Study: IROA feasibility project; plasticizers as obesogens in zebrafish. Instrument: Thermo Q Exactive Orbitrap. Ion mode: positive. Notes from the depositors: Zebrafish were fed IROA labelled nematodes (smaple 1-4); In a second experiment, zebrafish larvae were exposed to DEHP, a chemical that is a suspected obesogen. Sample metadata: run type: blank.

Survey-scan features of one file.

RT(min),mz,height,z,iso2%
12.51,79.018,1.5e5,-,-
12.53,79.018,1.6e5,-,-
12.58,199.169,5.7e5,1,-
12.58,111.117,3.3e5,1,-
12.58,200.201,1.9e5,1,-
12.59,79.018,1.5e5,-,-
12.60,209.153,4.7e5,1,-
12.62,179.106,6.2e5,1,1
12.64,81.520,9.7e5,-,-
12.64,79.018,1.4e5,-,-
12.64,272.257,2.6e5,1,-
12.67,79.018,1.5e5,-,-
12.68,295.189,3.1e5,1,-
12.71,81.520,9.3e5,-,-
12.77,295.189,5.2e6,1,3
12.77,208.098,5.3e5,2,-
12.78,437.193,2.6e5,1,4
12.79,281.247,1.4e5,1,-
12.80,297.081,2.0e5,1,14
12.80,223.063,1.5e5,-,-
12.80,337.074,6.0e5,1,15
12.86,227.200,1.5e5,1,-
12.90,251.164,2.6e5,1,-
12.96,299.257,9.7e5,1,2
12.96,339.250,2.8e5,1,-
12.96,219.138,1.7e5,2,-
12.97,281.247,4.4e5,1,2
12.97,317.268,2.3e5,1,-
12.98,255.193,4.4e5,1,-
12.98,233.210,2.9e5,1,-
13.02,250.118,7.0e5,1,1
13.02,81.520,6.7e5,-,-
13.02,440.358,1.7e5,1,-
13.05,259.189,5.9e5,1,2
13.07,396.332,2.4e5,1,4
13.11,179.106,3.0e5,1,-
13.11,209.153,4.4e5,1,-
13.12,352.304,2.9e5,1,3
13.12,335.279,1.5e5,1,-
13.14,239.127,1.1e6,1,1
13.14,196.151,3.3e5,-,-
13.14,295.189,3.0e5,1,-
13.14,317.172,1.5e5,1,-
13.15,197.153,1.7e5,1,-
13.17,308.279,2.4e5,1,-
13.17,313.233,2.3e5,1,-
13.17,291.252,1.9e5,-,-
13.20,183.080,2.1e6,1,1
13.21,81.520,5.5e5,-,-
13.24,269.209,1.7e5,1,-
13.29,81.520,5.3e5,-,-
13.32,352.304,1.7e5,1,-
13.37,308.279,1.5e5,1,-
13.39,267.172,1.8e5,1,-
13.40,195.101,9.2e6,1,1
13.40,167.070,7.1e5,1,-
13.40,81.521,5.2e5,-,-
13.48,269.209,1.7e5,1,-
13.51,81.521,4.2e5,-,-
13.52,357.261,2.4e5,1,-
13.52,352.304,5.7e5,1,2
13.52,81.520,3.8e5,-,-
13.52,335.279,3.0e5,1,-
13.54,149.023,3.8e5,1,-
13.54,279.159,5.0e5,1,-
13.54,81.521,3.9e5,-,-
13.54,167.034,2.8e5,1,-
13.56,225.148,3.6e5,1,-
13.57,308.279,6.1e5,1,2
13.57,313.233,5.3e5,1,2
13.57,291.253,5.3e5,1,2
13.57,228.269,1.9e5,1,-
13.58,337.103,3.0e5,1,3
13.60,199.169,1.5e5,1,-
13.62,399.248,4.3e6,1,3
13.62,421.231,1.8e6,1,3
13.62,81.520,3.7e5,-,-
13.62,444.307,2.3e5,1,4
13.63,302.304,2.7e6,1,2
13.63,324.286,2.9e5,1,-
13.66,269.209,4.8e5,1,1
13.66,247.226,3.4e5,1,-
13.67,81.520,3.3e5,-,-
13.70,81.520,3.4e5,-,-
13.70,258.279,2.5e5,1,-
13.79,279.101,7.5e5,1,2
13.80,347.125,4.5e5,1,3
13.80,251.070,2.2e5,1,-
13.80,81.520,3.0e5,-,-
13.84,204.138,5.6e5,1,-
13.85,214.253,4.4e5,1,-
13.86,81.520,2.9e5,-,-
13.90,411.094,1.3e6,-,-
13.90,371.101,7.3e5,1,21
13.90,389.109,4.8e5,1,23
13.90,412.092,4.2e5,-,-
13.90,413.089,2.7e5,1,9
13.90,297.081,1.8e5,1,14
13.91,81.521,2.7e5,-,-
13.92,209.154,4.9e5,1,-
13.99,81.521,2.4e5,-,-
14.00,325.144,1.6e5,1,-
14.07,209.154,1.7e5,1,-
14.09,81.520,2.2e5,-,-
14.14,249.184,4.0e5,1,-
14.14,366.320,2.2e5,1,-
14.14,283.224,1.5e5,1,-
14.15,363.220,2.6e5,1,4
14.18,81.520,1.8e5,-,-
14.19,322.236,8.9e5,1,3
14.20,294.205,5.8e6,1,2
14.20,221.117,3.4e6,1,1
14.20,277.178,1.3e6,1,2
14.20,299.161,1.2e6,1,2
14.20,203.107,5.9e5,1,-
14.20,308.220,3.5e5,1,-
14.20,161.096,2.7e5,1,-
14.20,315.135,2.2e5,1,7
14.21,235.168,2.2e6,1,1
14.21,327.250,1.6e5,1,-
14.21,322.293,2.5e5,1,-
14.21,305.267,1.8e5,1,-
14.30,219.174,7.7e5,1,2
14.31,283.224,2.6e5,1,-
14.31,261.242,2.3e5,1,-
14.34,269.247,2.4e5,1,-
14.38,81.520,1.5e5,-,-
14.46,283.262,2.3e5,1,-
14.53,277.178,7.1e5,1,2
14.53,262.143,2.8e5,1,-
14.53,203.107,2.0e5,1,-
14.55,365.135,4.3e5,1,-
14.59,283.262,1.9e5,1,-
14.60,163.075,6.4e5,1,-
14.60,343.154,3.2e5,1,4
14.60,360.180,1.6e5,1,-
14.63,526.431,1.9e5,1,7
14.70,482.405,2.9e5,1,6
14.72,335.124,3.0e5,1,3
14.72,279.158,4.9e6,1,2
14.72,149.023,2.4e6,1,1
14.72,205.086,1.5e6,1,1
14.72,301.141,1.3e6,1,2
14.72,313.142,7.4e5,1,3
14.73,275.258,1.7e5,1,-
14.75,380.335,1.8e5,1,-
14.78,438.379,3.8e5,1,5
14.80,228.231,1.8e5,1,-
14.82,445.120,7.9e5,1,27
14.82,463.130,6.9e5,1,25
14.82,485.110,5.0e5,1,26
14.82,480.157,3.8e5,1,32
14.82,223.063,2.9e5,-,-
14.82,371.101,2.7e5,1,22
14.82,297.081,2.1e5,1,16
14.82,167.055,2.0e5,-,-
14.82,149.045,1.5e5,-,-
14.82,190.071,2.4e5,-,-
14.84,336.309,2.4e5,1,-
14.84,319.283,1.5e5,1,-
14.86,394.353,5.1e5,1,-
14.86,399.308,1.8e5,1,4
14.87,377.324,2.0e5,1,-
14.94,275.258,2.0e5,1,-
14.94,297.239,1.7e5,1,-
14.95,355.280,2.2e5,1,-
14.95,333.299,2.1e5,1,2
14.96,350.324,4.4e5,1,-
15.04,199.169,2.7e5,1,-
15.04,111.117,1.5e5,1,-
15.12,371.182,1.6e5,1,-
15.13,349.201,2.1e5,1,-
15.13,149.023,1.5e5,1,-
15.17,144.982,1.3e6,1,43
15.17,109.522,2.1e5,-,-
15.20,125.096,2.5e5,1,-
15.26,407.278,3.4e5,1,-
15.26,429.261,1.8e5,1,-
15.42,119.086,2.2e5,1,-
15.44,330.335,6.8e5,1,4
15.44,221.153,1.6e5,1,-
15.67,223.063,1.6e5,-,-
15.68,554.174,9.9e5,1,36
15.68,371.100,8.2e5,1,20
15.68,559.132,2.5e5,1,33
15.68,519.136,1.5e5,1,33
15.71,105.042,2.0e5,-,-
15.72,85.076,2.4e5,-,-
15.72,256.299,1.7e5,1,-
15.72,437.231,1.9e5,-,-
15.73,452.238,3.2e5,-,-
15.74,242.283,1.1e8,1,1
15.74,71.085,1.6e5,-,-
15.76,85.076,3.6e5,-,-
15.76,81.045,1.5e5,-,-
15.76,84.064,4.4e5,-,-
15.76,242.185,3.3e5,-,-
15.78,85.076,1.5e5,-,-
15.78,242.178,2.2e5,-,-
15.80,242.380,2.2e5,-,-
